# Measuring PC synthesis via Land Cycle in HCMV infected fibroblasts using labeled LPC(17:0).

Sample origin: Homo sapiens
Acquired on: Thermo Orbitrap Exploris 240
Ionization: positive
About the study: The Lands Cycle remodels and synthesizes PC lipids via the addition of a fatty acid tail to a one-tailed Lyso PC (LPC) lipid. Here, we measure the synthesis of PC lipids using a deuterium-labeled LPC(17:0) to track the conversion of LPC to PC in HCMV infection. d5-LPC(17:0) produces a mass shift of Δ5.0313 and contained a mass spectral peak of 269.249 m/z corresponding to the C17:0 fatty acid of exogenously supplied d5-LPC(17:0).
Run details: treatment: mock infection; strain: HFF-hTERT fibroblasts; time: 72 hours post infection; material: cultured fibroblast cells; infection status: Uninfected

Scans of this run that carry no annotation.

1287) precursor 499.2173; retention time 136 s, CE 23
80.9474	23
231.0076	23
286.1112	23
295.0091	53
313.0186	30
331.1129	26
347.9190	25
424.9476	35
441.0147	100
479.6981	24

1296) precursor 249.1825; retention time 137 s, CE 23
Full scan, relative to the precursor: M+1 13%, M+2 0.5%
248.9551	1
249.1822	100

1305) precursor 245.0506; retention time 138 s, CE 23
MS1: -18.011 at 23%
123.8798	12
202.0657	14
213.0249	14
231.0352	100
245.0502	24

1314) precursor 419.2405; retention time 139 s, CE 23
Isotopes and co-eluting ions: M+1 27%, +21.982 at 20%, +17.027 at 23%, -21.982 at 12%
80.0002	1
306.5592	1
419.2401	100

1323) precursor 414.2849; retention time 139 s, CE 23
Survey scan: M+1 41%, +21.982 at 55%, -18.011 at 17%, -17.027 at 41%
52.0676	59
84.1058	64
112.9944	53
119.0856	70
122.0423	59
173.9680	54
202.0888	100
219.1457	61

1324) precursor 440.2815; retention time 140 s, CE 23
80.9478	16
119.1406	9
228.9443	11
311.1295	100
425.9517	12
427.0981	8
440.2802	17

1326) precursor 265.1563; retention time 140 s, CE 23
54.9422	62
111.8964	100
153.0531	72
164.9011	71
191.1088	65

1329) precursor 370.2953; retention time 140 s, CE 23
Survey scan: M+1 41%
194.8972	12
300.7073	12
319.2001	11
327.0831	11
370.2951	100

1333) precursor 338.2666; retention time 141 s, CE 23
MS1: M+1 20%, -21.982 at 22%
50.0616	1
122.9565	1
338.2667	100

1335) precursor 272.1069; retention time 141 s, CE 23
121.8390	4
192.9704	3
272.1069	100

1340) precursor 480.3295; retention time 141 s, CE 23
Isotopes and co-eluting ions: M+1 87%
54.0531	6
72.8770	5
75.0427	5
90.9766	7
104.8813	6
197.0593	6
278.8825	7
372.3913	6
401.2439	6
480.3293	100

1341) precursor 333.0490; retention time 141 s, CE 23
62.9816	12
70.0918	11
112.9957	12
275.0080	14
291.0016	18
292.3656	12
305.0186	23
333.0489	100

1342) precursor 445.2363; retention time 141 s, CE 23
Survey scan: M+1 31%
71.9944	4
80.9478	7
127.9962	4
345.8073	4
359.0262	6
419.7769	4
445.2365	100

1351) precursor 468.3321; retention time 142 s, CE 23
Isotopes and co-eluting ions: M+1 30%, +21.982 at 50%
125.0594	61
153.0270	29
171.0652	82
263.2382	45
280.2640	100
281.2477	63
298.2737	68
299.2578	40
447.1649	32
455.4334	28

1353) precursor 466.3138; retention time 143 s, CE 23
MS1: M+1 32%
119.9606	4
184.0729	7
320.2554	19
366.2086	4
408.2720	3
449.0895	4
449.2890	10
466.3142	100

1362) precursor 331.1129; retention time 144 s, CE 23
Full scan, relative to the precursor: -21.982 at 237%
59.0488	2
62.9818	39
80.9477	5
83.0751	2
111.0459	2
231.0606	8
305.1326	3
331.1129	100

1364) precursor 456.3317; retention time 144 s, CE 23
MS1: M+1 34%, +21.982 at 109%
65.9680	80
111.0659	100
175.8712	86
229.7581	91
247.8655	88
275.1824	100
289.2477	97

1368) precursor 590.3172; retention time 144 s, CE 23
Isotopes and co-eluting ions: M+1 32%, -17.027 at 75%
80.9478	61
144.1604	39
253.2967	44
423.0914	48
523.0413	100

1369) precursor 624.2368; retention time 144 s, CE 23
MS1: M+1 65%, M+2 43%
82.9476	79
110.9426	82
111.1117	76
132.8431	75
203.2338	79
239.0955	90
279.1822	100
560.9381	89

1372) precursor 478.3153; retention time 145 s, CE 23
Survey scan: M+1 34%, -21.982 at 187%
56.9494	7
121.0585	7
188.1189	8
192.8557	8
478.3151	100

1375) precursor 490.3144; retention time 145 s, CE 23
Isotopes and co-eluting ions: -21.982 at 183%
53.0175	6
123.1104	5
155.8582	7
209.1342	6
237.2458	6
320.2567	9
417.6877	6
490.3129	100

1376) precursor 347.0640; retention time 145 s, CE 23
291.0025	43
302.0853	19
305.0175	100
347.0652	25

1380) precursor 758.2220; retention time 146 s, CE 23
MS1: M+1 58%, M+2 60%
80.9480	13
221.0846	13
239.0949	18
281.0510	26
299.0617	100
355.0703	38
359.0287	39
415.0369	35
429.0885	58
503.1072	50

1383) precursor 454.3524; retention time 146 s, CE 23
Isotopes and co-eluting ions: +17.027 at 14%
214.0824	31
223.9176	30
263.2361	70
280.2632	89
428.9965	29
454.3531	100

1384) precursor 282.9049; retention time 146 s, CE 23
88.1256	87
207.1480	100

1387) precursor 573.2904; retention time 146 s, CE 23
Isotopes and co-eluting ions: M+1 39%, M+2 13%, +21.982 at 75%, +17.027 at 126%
88.0222	89
303.1271	94
325.2845	98
426.1052	100
460.7608	99

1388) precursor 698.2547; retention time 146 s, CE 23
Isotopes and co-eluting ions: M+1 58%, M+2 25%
80.9479	100
82.9448	29
97.0794	27
107.1344	28
122.1189	28
221.0848	77
239.0952	53
245.0175	28
295.1034	99
369.1219	77

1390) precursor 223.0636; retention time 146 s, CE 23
73.0646	9
121.1008	6
135.1171	14
145.0649	8
203.1906	6
207.0317	7
223.0637	100

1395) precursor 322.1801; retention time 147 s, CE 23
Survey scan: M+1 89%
60.9787	7
202.0657	16
322.1805	100

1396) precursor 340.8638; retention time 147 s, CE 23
309.1073	48
323.1436	100

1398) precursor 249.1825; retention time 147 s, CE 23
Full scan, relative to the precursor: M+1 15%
249.1823	100

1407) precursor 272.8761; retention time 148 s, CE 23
202.0655	100

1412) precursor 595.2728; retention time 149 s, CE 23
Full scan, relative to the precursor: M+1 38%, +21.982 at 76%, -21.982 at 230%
159.9913	3
186.1748	3
192.0508	3
211.1906	3
228.1747	3
247.2412	2
521.1989	8
595.2722	100

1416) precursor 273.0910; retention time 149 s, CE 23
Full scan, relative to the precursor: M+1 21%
273.0909	100
273.1844	3
273.2211	1

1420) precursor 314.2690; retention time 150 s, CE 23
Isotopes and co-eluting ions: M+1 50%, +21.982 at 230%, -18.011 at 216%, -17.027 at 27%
85.0282	78
133.1305	89
202.8575	100
216.9896	82

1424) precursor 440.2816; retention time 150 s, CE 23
80.9479	13
85.0764	10
103.8968	10
202.0658	16
233.1090	11
235.2038	9
243.9139	9
311.1301	100
337.7070	11
440.2793	14

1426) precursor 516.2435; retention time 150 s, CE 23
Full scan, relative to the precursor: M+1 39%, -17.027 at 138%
78.9548	5
292.9040	5
453.0017	7
492.1184	6
516.2426	100

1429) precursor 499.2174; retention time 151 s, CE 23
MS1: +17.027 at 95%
80.0089	46
98.9119	43
145.1558	42
208.0491	35
230.0993	38
253.0353	38
295.0083	83
305.1764	37
313.0184	100

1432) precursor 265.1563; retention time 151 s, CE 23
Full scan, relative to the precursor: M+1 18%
62.9054	47
95.9270	51
223.0977	63
265.1595	100

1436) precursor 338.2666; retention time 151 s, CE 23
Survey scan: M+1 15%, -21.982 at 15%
76.9501	1
141.0547	1
262.7687	1
277.0424	1
338.2666	100

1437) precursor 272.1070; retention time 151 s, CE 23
68.8815	4
202.8086	4
220.9198	3
272.1071	100

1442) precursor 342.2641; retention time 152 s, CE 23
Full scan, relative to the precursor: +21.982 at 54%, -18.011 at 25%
82.9451	38
100.8703	24
142.8617	26
162.0998	23
280.2070	24
292.9882	22
311.1573	26
338.6927	29
342.2640	100

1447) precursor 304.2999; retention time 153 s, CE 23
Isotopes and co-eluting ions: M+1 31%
82.9948	2
138.1641	2
191.9282	2
246.9238	2
259.0713	2
260.9917	2
291.0021	12
304.2998	100

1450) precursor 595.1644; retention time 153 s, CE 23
99.8928	33
108.0811	37
123.1629	33
202.0654	53
278.7009	37
521.1995	100
577.2624	54

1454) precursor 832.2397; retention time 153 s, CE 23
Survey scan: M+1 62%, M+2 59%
184.9397	7
193.0635	7
221.0848	17
239.0944	12
281.0515	14
299.0628	21
355.0700	100
359.0283	11
429.0900	14
503.1093	9

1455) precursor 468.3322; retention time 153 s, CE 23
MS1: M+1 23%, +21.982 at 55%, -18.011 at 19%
119.9433	20
125.0596	44
171.0656	51
202.0657	28
245.2265	31
263.2371	76
280.2633	100
281.2476	20
298.2740	60
468.3275	32

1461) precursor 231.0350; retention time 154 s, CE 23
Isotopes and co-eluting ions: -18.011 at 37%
103.9658	18
116.1080	18
188.9737	21
201.0248	27
217.0196	100
231.0354	100

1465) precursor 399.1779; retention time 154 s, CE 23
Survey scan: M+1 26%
60.2180	4
61.5643	4
73.7798	4
80.9478	10
99.8147	4
150.4960	4
157.6333	4
244.3201	4
253.3307	4
399.1779	100

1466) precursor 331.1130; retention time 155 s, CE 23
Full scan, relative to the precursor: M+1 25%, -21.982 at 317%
55.0534	5
55.9889	5
60.0005	6
62.9817	61
80.9480	13
119.0170	6
166.0293	5
202.0888	11
231.0601	11
331.1128	100

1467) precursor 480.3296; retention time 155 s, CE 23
60.9108	6
260.9840	6
347.0055	7
426.6967	6
480.3295	100

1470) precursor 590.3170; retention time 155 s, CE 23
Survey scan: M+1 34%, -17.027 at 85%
80.9478	100
111.0941	69
152.1474	64
342.7908	78
514.6755	72
523.0420	81

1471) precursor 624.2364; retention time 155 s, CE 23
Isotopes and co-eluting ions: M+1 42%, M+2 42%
75.9762	45
80.9476	54
103.9726	43
139.1727	41
221.0850	67
239.0949	76
271.8143	45
295.1025	100
532.8174	42

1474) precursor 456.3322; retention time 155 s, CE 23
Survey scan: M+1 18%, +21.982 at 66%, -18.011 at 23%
52.7983	83
62.5127	84
68.1659	94
83.1384	83
124.4492	92
194.5083	84
200.3140	83
278.6120	85
323.2775	99
401.0667	100

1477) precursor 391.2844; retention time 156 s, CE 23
60.8545	80
72.2215	85
132.8487	83
134.2078	100
137.2392	75
197.1667	81
201.0684	86

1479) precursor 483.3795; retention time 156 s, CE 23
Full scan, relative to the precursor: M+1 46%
97.9018	43
161.8592	51
170.1176	97
259.8748	48
296.2580	100
397.8526	46

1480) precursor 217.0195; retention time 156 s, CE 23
104.0015	17
143.0341	13
148.9549	13
155.0704	31
174.9247	15
203.0038	45
217.0194	100

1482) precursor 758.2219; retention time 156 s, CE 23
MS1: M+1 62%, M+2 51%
80.9480	14
221.0841	16
239.0950	22
281.0507	32
299.0615	100
355.0703	51
359.0281	42
415.0361	40
429.0884	60
503.1065	63

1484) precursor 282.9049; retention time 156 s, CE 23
127.8651	95
244.1590	89
245.9828	100

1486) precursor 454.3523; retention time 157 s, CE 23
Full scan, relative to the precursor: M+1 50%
62.0587	38
104.0219	30
245.2265	46
263.2368	56
280.2630	81
454.3520	100

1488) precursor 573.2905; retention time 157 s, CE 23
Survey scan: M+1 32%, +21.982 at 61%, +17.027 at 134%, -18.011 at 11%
129.1566	100
150.0812	87
163.8079	89
459.5408	91
